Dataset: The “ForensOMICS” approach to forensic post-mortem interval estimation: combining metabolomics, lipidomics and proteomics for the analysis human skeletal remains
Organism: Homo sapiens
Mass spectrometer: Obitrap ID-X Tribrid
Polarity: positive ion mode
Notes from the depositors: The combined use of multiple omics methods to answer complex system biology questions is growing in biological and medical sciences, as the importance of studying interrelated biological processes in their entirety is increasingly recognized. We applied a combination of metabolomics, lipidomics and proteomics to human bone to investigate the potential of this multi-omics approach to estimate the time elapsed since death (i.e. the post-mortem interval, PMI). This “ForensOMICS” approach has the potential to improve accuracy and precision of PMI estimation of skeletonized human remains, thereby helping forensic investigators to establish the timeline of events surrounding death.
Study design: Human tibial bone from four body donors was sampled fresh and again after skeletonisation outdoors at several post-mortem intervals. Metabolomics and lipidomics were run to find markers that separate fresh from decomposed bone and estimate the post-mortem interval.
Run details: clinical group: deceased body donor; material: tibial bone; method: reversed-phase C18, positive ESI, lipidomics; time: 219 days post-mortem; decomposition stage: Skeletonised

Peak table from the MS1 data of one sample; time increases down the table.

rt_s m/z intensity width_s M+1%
247 727.5323 4.8e5 8 52
247 532.3864 4.2e5 7 -
247 365.3894 3.4e5 5 -
247 612.4273 3.2e5 4 -
247 583.0753 3.1e5 5 -
247 480.3891 2.8e5 12 -
247 1054.6641 2.3e5 8 -
247 436.3995 2.3e5 12 -
247 481.2841 1.9e5 5 -
247 536.4036 1.7e5 9 -
247 493.4600 1.7e5 5 -
247 967.6636 1.7e5 7 -
247 666.4659 1.6e5 9 -
247 904.6910 5.2e5 11 -
247 592.4189 4.1e5 13 -
247 1037.7732 3.0e5 11 -
247 993.7473 2.9e5 13 -
247 760.5772 2.6e5 10 -
247 778.6402 2.4e5 8 47
247 1009.7419 2.2e5 12 -
247 861.6685 2.1e5 7 -
247 837.0888 2.0e5 5 -
247 651.7894 1.6e5 6 -
248 902.1253 3.4e5 10 -
248 621.5234 2.0e5 4 -
248 1140.8166 2.6e5 12 -
248 946.1523 2.5e5 9 -
248 568.4412 1.8e5 12 -
248 695.4804 1.7e5 6 -
249 999.6808 7.6e5 5 71
249 598.4868 4.6e5 7 -
249 1008.7388 3.6e5 12 -
249 1169.8514 3.2e5 12 -
249 636.4955 2.9e5 7 -
249 480.4256 2.5e5 10 -
249 612.7600 2.2e5 5 -
249 910.1225 1.9e5 17 -
249 643.4368 1.8e5 11 -
249 1185.8463 1.8e5 11 -
249 921.6903 1.8e5 7 -
249 924.6398 1.7e5 11 -
250 665.7958 2.1e5 17 -
251 1022.7564 6.4e5 7 73
252 597.4826 3.8e5 5 -
252 1005.6410 4.7e5 7 75
252 642.4747 4.5e5 8 27
252 1037.6851 3.7e5 8 41
252 566.4984 3.7e5 7 32
252 470.3503 3.4e5 10 -
252 664.4598 3.0e5 13 -
252 994.7267 2.9e5 7 48
252 665.5487 2.9e5 6 43
252 444.4047 1.9e5 4 -
252 651.4836 1.8e5 7 -
252 534.4878 1.7e5 3 -
252 624.9566 1.7e5 11 -
252 572.9325 1.7e5 3 -
253 1050.6977 4.0e5 4 76
253 793.0630 3.1e5 7 -
253 594.9457 2.1e5 8 -
253 730.5429 1.8e5 5 -
253 1013.6063 2.9e5 8 -
254 1036.6820 5.6e5 8 -
256 607.0942 6.5e5 2 -
256 624.4549 6.0e5 3 -
256 553.7243 5.9e5 2 -
256 552.4826 5.1e5 5 -
256 836.5875 4.9e5 3 -
256 820.5976 4.7e5 3 -
256 464.3733 4.6e5 3 -
256 570.4196 4.4e5 3 -
256 580.4284 4.3e5 5 -
256 673.4934 4.1e5 2 -
256 624.2535 4.1e5 3 49
256 727.0242 4.1e5 3 -
256 1017.6410 4.0e5 6 50
256 1096.7902 3.6e5 4 -
256 803.2420 3.6e5 2 -
256 767.6402 3.5e5 7 -
256 598.4508 3.5e5 3 -
256 549.0616 3.1e5 5 -
256 541.4160 3.0e5 20 -
256 822.5717 2.9e5 2 -
256 392.3375 2.9e5 2 -
256 673.5279 2.8e5 3 -
256 423.3875 2.7e5 2 -
256 887.6075 2.7e5 4 -
256 704.5416 2.6e5 2 -
256 1014.6092 2.6e5 6 -
256 436.3996 2.5e5 3 -
256 909.6194 2.5e5 3 -
256 686.5045 2.5e5 3 -
256 713.0087 2.2e5 12 -
256 779.0484 2.1e5 5 -
256 409.3718 2.1e5 25 -
256 583.7445 2.0e5 4 -
256 627.7700 2.0e5 3 -
256 484.3806 2.0e5 7 -
256 1062.6980 1.8e5 7 84
256 781.6506 1.8e5 3 -
256 596.2220 5.9e5 5 60
258 509.6983 2.4e5 6 -
258 829.5819 2.2e5 7 -
260 741.5493 3.7e5 7 65
260 830.5852 1.8e5 5 -
261 466.4099 7.6e5 7 26
261 510.4360 5.4e5 6 40
261 880.1127 5.0e5 2 -
261 491.8754 3.7e5 2 -
261 558.4162 3.0e5 3 -
261 436.3632 2.9e5 7 25
261 792.6560 2.7e5 5 -
261 624.5418 2.5e5 8 -
261 801.5517 2.3e5 7 -
261 436.3996 2.0e5 2 -
261 441.3292 1.7e5 6 -
264 594.5083 6.9e5 6 32
264 364.3421 6.9e5 3 13
264 623.5431 4.3e5 7 -
264 771.0501 4.2e5 2 -
264 568.7343 3.9e5 6 55
264 510.3998 3.8e5 3 28
264 419.3159 3.6e5 26 15
264 597.7505 3.3e5 3 -
264 866.0969 3.1e5 7 -
264 793.0635 3.1e5 4 -
264 666.1305 2.7e5 3 -
264 514.3761 2.4e5 4 45
264 616.4887 2.4e5 3 -
264 629.5018 2.3e5 7 -
264 519.7111 2.0e5 9 -
264 749.5389 1.9e5 4 -
264 945.6509 1.9e5 4 -
264 572.9330 1.8e5 4 -
264 448.8392 1.7e5 6 -
264 700.5557 1.7e5 8 -
264 656.5296 1.7e5 6 -
264 612.1626 5.0e5 12 -
264 640.1938 3.5e5 4 54
264 613.1631 3.2e5 8 -
265 508.4567 3.5e5 7 30
265 636.4456 2.9e5 6 -
265 614.1611 2.4e5 10 46
265 470.8518 1.8e5 6 -
268 485.3588 2.2e5 6 -
268 524.4517 2.0e5 3 -
268 910.1227 1.8e5 4 -
268 888.6109 1.7e5 5 -
269 836.0863 6.6e5 4 -
269 554.4621 3.1e5 4 34
269 761.5459 2.1e5 3 33
269 1005.6415 2.1e5 7 -
269 467.4135 1.9e5 3 -
272 464.3732 6.2e5 2 35
272 526.3943 5.4e5 2 -
272 443.3357 3.6e5 2 -
272 638.9718 3.6e5 2 -
272 423.3877 3.5e5 2 -
272 487.3606 3.5e5 4 -
272 554.4624 3.2e5 2 -
272 835.6194 2.9e5 4 -
272 524.4513 2.6e5 2 -
272 697.6573 2.5e5 5 52
272 598.4872 2.5e5 2 -
272 422.2943 2.2e5 5 -
272 399.3083 2.1e5 4 -
272 646.5006 1.9e5 5 -
272 657.4527 1.9e5 4 -
272 946.6547 1.8e5 2 -
272 909.6204 1.8e5 6 -
272 500.4463 1.7e5 5 -
272 608.0975 1.7e5 5 -
272 441.2976 1.7e5 12 -
272 674.5014 1.6e5 2 -
274 550.3472 4.5e5 6 43
274 505.2899 1.9e5 5 -
274 552.1962 1.7e5 6 -
276 464.4308 1.8e5 6 -
277 946.1519 2.1e5 4 -
278 992.7421 4.0e5 3 -
278 920.6855 2.6e5 5 -
278 793.0632 2.3e5 3 -
278 1009.7423 1.8e5 4 -
278 650.5115 1.8e5 6 46
278 353.3891 1.8e5 5 -
279 510.4360 5.0e5 4 -
279 1124.8218 3.7e5 4 -
279 554.4619 2.7e5 3 -
279 502.4618 2.6e5 5 37
279 1169.8512 2.2e5 3 -
279 598.4876 1.9e5 4 -
279 991.7147 1.7e5 12 -
280 661.5266 2.2e5 9 43
282 473.4101 2.1e5 6 34
285 1067.6745 4.4e5 13 -
285 1064.7310 3.4e5 5 61
286 1042.6602 4.6e5 5 34
287 516.4769 6.3e5 6 37
287 1019.6758 5.2e5 6 57
287 619.4382 3.4e5 6 -
287 1045.6920 3.0e5 6 68
287 622.5394 1.8e5 10 -
287 649.4489 1.6e5 6 -
288 1041.6572 7.5e5 5 -
288 487.3605 6.7e5 5 -
288 1084.7609 6.3e5 6 105
288 1106.7432 6.1e5 5 63
288 531.3862 5.7e5 6 -
288 443.3347 4.4e5 5 -
288 575.4122 4.2e5 7 -
288 400.4149 4.0e5 5 32
288 590.4804 4.0e5 6 -
288 663.4621 3.5e5 6 -
288 473.3445 3.4e5 6 30
288 561.3965 3.3e5 5 -
288 517.3706 3.2e5 5 -
288 1068.6773 3.1e5 5 -
288 429.3186 2.8e5 7 -
288 516.4044 2.7e5 6 33
288 707.4902 2.6e5 6 -
288 399.3083 2.5e5 5 33
288 1009.7414 2.5e5 7 -
288 665.4220 2.3e5 6 -
288 605.4225 2.2e5 8 -
288 708.4915 2.2e5 11 -
288 1053.6472 2.0e5 6 66
288 1014.6964 2.0e5 8 -
288 752.6238 2.0e5 8 -
288 537.4478 1.9e5 4 -
288 522.4875 1.9e5 8 -
288 501.3396 1.8e5 6 -
288 523.4119 1.8e5 9 -
288 751.5171 1.7e5 7 -
288 570.4837 1.7e5 5 -
288 599.4623 1.7e5 5 -
290 805.5704 2.7e5 9 59
290 1013.6959 1.8e5 10 -
291 536.5032 6.9e5 7 44
291 1129.8186 4.7e5 6 76
291 691.5373 4.3e5 7 27
291 1138.7517 3.3e5 5 63
291 778.6404 3.1e5 7 43
291 1115.6745 3.1e5 4 79
291 546.4874 2.8e5 14 -
291 616.4904 2.6e5 9 -
291 472.4148 2.6e5 8 36
291 750.6094 2.5e5 5 -
291 786.6231 2.5e5 4 -
291 510.4875 2.5e5 5 -
291 713.5150 2.1e5 9 -
291 1093.6914 1.9e5 8 54
291 1166.7829 1.8e5 4 53
291 695.4820 1.8e5 8 -
291 517.3438 2.6e5 7 30
293 562.4012 4.8e5 6 -
293 1089.6584 3.2e5 4 71
295 738.6086 4.7e5 6 50
295 431.3519 4.7e5 6 35
295 736.5936 4.1e5 6 45
295 719.5670 2.7e5 9 -
296 924.6392 1.7e5 4 -
296 482.4568 2.2e5 5 -
297 1059.7073 2.4e5 7 67
298 744.5604 3.3e5 5 46
299 1045.6726 3.3e5 7 70
299 460.3611 1.8e5 7 -
300 1019.6556 3.2e5 5 58
300 510.0327 1.9e5 24 54
300 627.7703 1.7e5 11 -
301 1033.6927 3.8e5 9 -
301 1090.7301 1.8e5 7 78
301 1064.7143 1.7e5 9 57
301 1055.6730 1.9e5 3 -
302 367.2694 2.4e5 7 -
302 384.2959 1.9e5 7 -
302 1034.6964 3.3e5 10 34
302 717.5540 3.0e5 7 -
305 622.5395 2.6e5 9 44
308 755.5650 2.2e5 8 57
309 724.5937 4.8e5 8 48
309 707.5671 5.4e5 7 59
310 1081.6920 4.1e5 7 67
310 568.7341 3.5e5 22 -
310 833.6377 1.8e5 10 -
311 1080.7955 5.4e5 10 -
311 539.3836 3.7e5 3 -
311 964.7121 3.4e5 13 -
311 1052.7660 3.2e5 10 -
311 993.7468 3.1e5 13 -
311 804.6046 2.3e5 13 43
311 806.6715 2.2e5 6 54
311 922.6657 2.2e5 16 -
311 1103.6748 1.8e5 6 70
311 518.4199 3.8e5 9 37
311 909.6203 2.1e5 9 -
313 882.2779 6.5e5 6 41
314 1022.7566 2.7e5 6 67
315 1050.7877 5.7e5 6 71
315 1027.7118 5.5e5 6 60
315 554.4619 4.4e5 8 34
315 1124.8214 4.2e5 13 -
315 1008.7383 3.8e5 13 -
315 901.6235 3.7e5 17 -
315 625.5140 3.6e5 6 61
315 832.6342 3.1e5 18 -
315 598.4877 3.1e5 10 -
315 760.5772 2.7e5 13 46
315 641.5442 2.3e5 6 -
315 877.2601 1.9e5 6 -
315 642.5138 1.9e5 6 -
316 466.4099 8.0e5 8 -
316 510.4359 7.2e5 7 28
316 1024.7707 3.6e5 6 80
316 1001.6962 3.1e5 5 66
316 524.4151 2.7e5 7 -
316 541.4499 2.6e5 11 48
316 761.5453 2.0e5 14 46
316 866.5973 1.9e5 3 -
316 670.2408 6.9e5 5 66
316 979.7144 6.3e5 6 65
316 636.7797 5.4e5 3 -
316 597.7507 4.8e5 2 -
316 550.4185 4.6e5 7 -
316 480.3893 4.5e5 10 -
316 579.4513 4.1e5 5 38
316 583.0746 3.9e5 14 -
316 646.9696 3.8e5 2 -
316 554.0588 3.6e5 7 -
316 497.4239 3.4e5 13 -
316 476.3064 3.3e5 6 -
316 666.4661 3.1e5 3 -
316 514.3754 3.1e5 2 -
316 698.2719 3.0e5 5 48
316 421.3523 2.9e5 15 -
316 602.9431 2.9e5 3 -
316 551.4202 2.7e5 6 -
316 598.4517 2.3e5 21 -
316 627.4358 2.1e5 6 -
316 563.5216 2.0e5 6 -
316 630.4744 1.9e5 11 -
316 492.8650 1.9e5 13 -
316 534.7206 1.8e5 2 -
316 903.1270 1.8e5 7 -
316 514.4215 1.8e5 5 -
316 641.7766 1.6e5 11 -
317 539.7179 1.6e5 13 -
318 804.6558 2.8e5 10 -
318 556.3753 2.3e5 6 -
318 1078.7282 1.9e5 8 81
318 419.3519 1.8e5 8 -
318 393.3155 1.7e5 6 -
319 1033.6720 3.5e5 7 78
319 1045.6717 1.8e5 7 88
319 1055.6524 1.7e5 6 57
321 525.0423 1.9e5 10 -
322 583.5187 1.9e5 3 -
322 602.4732 1.7e5 16 -
322 738.6094 8.1e5 6 47
322 722.5862 4.1e5 7 -
322 826.5786 2.6e5 6 59
322 738.5272 2.0e5 6 -
322 743.5650 2.0e5 6 -
322 724.5044 1.8e5 4 -
322 805.6586 1.7e5 10 -
324 721.5826 7.1e5 7 -
324 769.5808 3.9e5 7 -
325 698.5672 2.7e5 7 -
325 823.0734 1.8e5 9 -
326 820.6869 2.8e5 8 54
326 770.5843 2.7e5 6 -
326 656.4536 1.7e5 13 -
326 715.2133 2.6e5 6 -
326 716.2118 2.2e5 6 -
326 739.5340 1.9e5 13 -
326 740.5005 1.7e5 5 -
328 686.1813 7.0e5 12 -
328 604.5038 6.0e5 5 35
328 448.8386 2.3e5 4 -
329 554.4619 5.6e5 7 47
329 714.2127 4.4e5 7 -
329 949.7210 4.3e5 14 24
329 923.6363 4.0e5 12 111
329 1096.7906 4.0e5 6 -
329 1184.8428 3.9e5 6 -
329 1169.8512 3.7e5 7 -
329 664.4618 3.5e5 17 -
329 730.5347 3.0e5 9 -
329 524.4515 3.0e5 5 -
329 945.6496 2.7e5 7 -
329 531.3862 2.5e5 5 -
329 575.4126 2.5e5 7 -
329 835.6188 2.4e5 11 -
329 1141.8207 2.4e5 14 -
329 627.1015 2.1e5 10 137
329 967.6630 2.0e5 12 -
329 1095.7079 2.0e5 6 -
329 686.5401 1.9e5 5 -
329 1126.8279 1.8e5 12 -
329 661.4872 1.7e5 26 -
329 552.4830 1.7e5 5 -
